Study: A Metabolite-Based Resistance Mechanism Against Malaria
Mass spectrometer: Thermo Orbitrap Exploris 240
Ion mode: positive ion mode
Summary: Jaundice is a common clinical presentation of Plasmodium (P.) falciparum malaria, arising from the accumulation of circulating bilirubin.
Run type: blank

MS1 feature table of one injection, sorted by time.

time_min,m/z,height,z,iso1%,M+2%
13.66,84.9594,2.0e4,-,-,-
13.66,101.1152,1.4e4,-,-,-
13.66,448.3622,1.3e4,-,-,-
13.66,177.9512,1.1e4,-,-,-
13.67,171.1124,1.0e4,-,-,-
13.69,312.2527,1.0e4,-,-,-
13.69,195.1851,9.8e3,-,-,-
13.69,337.3134,9.6e3,-,-,-
13.70,857.3675,1.3e4,-,-,-
13.70,345.2305,1.1e4,-,-,-
13.70,185.1280,1.1e4,-,-,-
13.70,368.8644,9.8e3,-,-,-
13.70,183.0197,9.6e3,-,-,-
13.72,227.1273,1.1e4,-,-,-
13.72,62.0599,1.1e4,-,-,-
13.75,841.3878,2.3e4,-,-,-
13.75,890.8213,2.1e4,-,-,-
13.75,79.0210,1.1e4,-,-,-
13.75,171.0073,9.8e3,-,-,-
13.76,425.3658,1.1e4,-,-,-
13.79,377.2283,1.3e4,-,-,-
13.79,182.0219,1.0e4,-,-,-
13.81,358.2064,9.6e3,-,-,-
13.82,142.1223,1.0e4,-,-,-
13.82,111.5189,9.9e3,-,-,-
13.82,170.0960,9.5e3,-,-,-
13.84,306.8939,1.0e4,-,-,-
13.85,158.1172,1.3e4,-,-,-
13.85,176.9516,9.8e3,-,-,-
13.87,113.0707,2.2e4,-,-,-
13.87,841.4983,1.6e4,-,-,-
13.87,332.9155,1.2e4,-,-,-
13.87,381.3398,9.6e3,-,-,-
13.89,171.0053,1.5e4,-,-,-
13.89,707.4893,1.3e4,-,-,-
13.89,345.2305,1.1e4,-,-,-
13.89,215.9828,9.8e3,-,-,-
13.90,354.2842,1.1e4,-,-,-
13.90,158.9609,1.0e4,-,-,-
13.92,841.3321,2.1e4,-,-,-
13.92,280.0960,1.1e4,-,-,-
13.93,200.1640,1.3e4,-,-,-
13.93,384.3101,9.8e3,-,-,-
13.95,84.0635,1.0e4,-,-,-
13.95,186.1120,1.0e4,-,-,-
13.96,149.9524,1.1e4,-,-,-
13.96,127.1226,1.0e4,-,-,-
13.98,204.2065,1.0e4,-,-,-
13.98,100.9667,9.7e3,-,-,-
13.99,422.3831,1.2e4,-,-,-
13.99,79.0210,1.1e4,-,-,-
13.99,173.1644,1.1e4,-,-,-
13.99,207.1586,1.1e4,-,-,-
13.99,184.0729,1.0e4,-,-,-
13.99,370.2791,9.7e3,-,-,-
14.01,841.4437,2.4e4,-,-,-
14.01,663.4519,1.2e4,-,-,-
14.02,890.7640,1.7e4,-,-,-
14.02,187.1437,1.1e4,-,-,-
14.02,177.1131,1.1e4,-,-,-
14.04,257.2218,1.0e4,-,-,-
14.05,857.3658,1.2e4,-,-,-
14.05,185.9774,1.1e4,-,-,-
14.05,191.1290,1.1e4,-,-,-
14.05,354.2842,1.0e4,-,-,-
14.07,797.3153,2.0e4,-,-,-
14.07,119.1176,1.1e4,-,-,-
14.07,293.8845,1.1e4,-,-,-
14.07,381.3396,1.1e4,-,-,-
14.08,857.4679,2.5e4,-,-,-
14.08,273.9164,1.8e4,-,-,-
14.11,327.0075,9.6e3,-,-,-
14.13,890.8223,2.3e4,-,-,-
14.13,841.2774,1.7e4,-,-,-
14.13,285.2095,1.0e4,-,-,-
14.15,142.0972,1.2e4,-,-,-
14.15,368.8644,1.2e4,-,-,-
14.15,185.1838,1.1e4,-,-,-
14.15,101.0594,1.0e4,-,-,-
14.15,469.3920,1.0e4,-,-,-
14.16,797.1577,2.4e4,-,-,-
14.16,346.2217,9.9e3,-,-,-
14.18,797.2635,1.2e4,-,-,-
14.19,841.5549,1.5e4,-,-,-
14.19,306.8939,1.1e4,-,-,-
14.21,841.4984,2.1e4,-,-,-
14.21,222.1120,1.4e4,-,-,-
14.21,257.2219,1.2e4,-,-,-
14.21,120.1016,1.1e4,-,-,-
14.21,358.2065,1.1e4,-,-,-
14.21,128.1067,1.1e4,-,-,-
14.21,332.8726,1.0e4,-,-,-
14.21,182.0219,9.6e3,-,-,-
14.22,890.7636,1.5e4,-,-,-
14.22,314.2683,1.2e4,-,-,-
14.22,316.2111,1.2e4,-,-,-
14.22,318.2268,1.2e4,-,-,-
14.22,341.9036,1.1e4,-,-,-
14.22,286.2371,9.7e3,-,-,-
14.24,779.6075,1.4e4,-,-,-
14.24,845.6604,1.0e4,-,-,-
14.24,172.1060,9.9e3,-,-,-
14.24,127.1227,9.8e3,-,-,-
14.24,142.1223,9.7e3,-,-,-
14.25,329.0044,9.6e3,-,-,-
14.27,106.0860,1.3e4,-,-,-
14.27,126.9893,1.2e4,-,-,-
14.28,143.9965,6.4e4,-,-,-
14.28,76.0940,1.2e4,-,-,-
14.28,350.8453,1.2e4,-,-,-
14.28,245.1136,9.9e3,-,-,-
14.30,841.1103,1.7e4,-,-,-
14.30,304.1749,9.6e3,-,-,-
14.31,797.2102,2.1e4,-,-,-
14.33,324.2374,1.2e4,-,-,-
14.33,354.2480,1.2e4,-,-,-
14.33,227.1273,1.1e4,-,-,-
14.33,124.0754,9.8e3,-,-,-
14.33,198.1597,9.5e3,-,-,-
14.34,841.2213,2.4e4,-,-,-
14.36,890.7630,3.0e4,-,-,-
14.38,185.9775,1.3e4,-,-,-
14.38,237.9543,1.3e4,-,-,-
14.39,797.0526,2.7e4,-,-,-
14.39,183.0197,1.0e4,-,-,-
14.39,285.2097,9.6e3,-,-,-
14.41,890.6455,2.0e4,-,-,-
14.41,163.1226,1.1e4,-,-,-
14.42,564.3576,1.2e4,-,-,-
14.44,288.1799,9.6e3,-,-,-
14.45,841.4997,4.3e4,-,-,-
14.45,425.3657,9.9e3,-,-,-
14.47,139.0498,1.8e4,-,-,-
14.47,332.2060,1.1e4,-,-,-
14.48,426.3052,9.9e3,-,-,-
14.50,779.6976,2.0e4,-,-,-
14.50,295.2109,1.4e4,-,-,-
14.50,293.8845,1.2e4,-,-,-
14.50,101.0707,1.1e4,-,-,-
14.51,890.8218,3.5e4,-,-,-
14.51,169.0968,1.3e4,-,-,-
14.51,199.9877,1.1e4,-,-,-
14.51,368.8644,1.0e4,-,-,-
14.51,257.2219,9.8e3,-,-,-
14.53,779.7901,1.8e4,-,-,-
14.53,354.9313,1.2e4,-,-,-
14.53,62.0599,1.1e4,-,-,-
14.53,280.0961,1.1e4,-,-,-
14.53,200.1641,9.7e3,-,-,-
14.53,170.0960,9.5e3,-,-,-
14.54,307.8921,2.1e4,-,-,-
14.54,891.0580,1.4e4,-,-,-
14.56,857.3670,2.6e4,-,-,-
14.56,797.3684,1.8e4,-,-,-
14.56,393.2968,1.4e4,-,-,-
14.56,180.1015,1.2e4,-,-,-
14.56,144.1016,1.0e4,-,-,-
14.57,890.9406,3.0e4,-,-,-
14.57,857.1656,1.6e4,-,-,-
14.57,341.2428,1.4e4,-,-,-
14.57,144.0652,1.3e4,-,-,-
14.59,841.2764,3.7e4,-,-,-
14.59,252.1881,1.3e4,-,-,-
14.59,186.1484,1.0e4,-,-,-
14.59,71.0602,9.9e3,-,-,-
14.61,797.1578,2.4e4,-,-,-
14.61,198.1597,1.1e4,-,-,-
14.61,139.0863,9.6e3,-,-,-
14.61,210.1334,9.6e3,-,-,-
14.62,182.0219,1.0e4,-,-,-
14.64,857.5677,2.0e4,-,-,-
14.64,132.0652,1.3e4,-,-,-
14.65,841.5545,2.2e4,-,-,-
14.65,799.3684,1.8e4,-,-,-
14.65,304.1749,1.2e4,-,-,-
14.65,469.3919,1.1e4,-,-,-
14.65,760.2186,1.0e4,-,-,-
14.67,890.7046,3.9e4,-,-,-
14.67,857.2670,2.8e4,-,-,-
14.67,799.3162,1.1e4,-,-,-
14.67,207.1586,1.0e4,-,-,-
14.67,163.1226,9.5e3,-,-,-
14.68,74.0976,4.5e4,-,-,-
14.68,890.5873,3.0e4,-,-,-
14.68,797.3159,2.2e4,-,-,-
14.68,843.4426,1.5e4,-,-,-
14.68,198.1484,1.3e4,-,-,-
14.68,483.4075,1.1e4,-,-,-
14.70,227.1274,1.1e4,-,-,-
14.70,100.9667,1.0e4,-,-,-
14.71,314.9428,1.4e4,-,-,-
14.71,120.1016,1.1e4,-,-,-
14.71,126.9893,1.1e4,-,-,-
14.71,282.9044,1.0e4,-,-,-
14.71,194.9746,1.0e4,-,-,-
14.71,237.9544,1.0e4,-,-,-
14.73,844.3282,1.5e4,-,-,-
14.73,97.0394,1.4e4,-,-,-
14.74,101.1071,1.2e4,-,-,-
14.74,759.4000,1.2e4,-,-,-
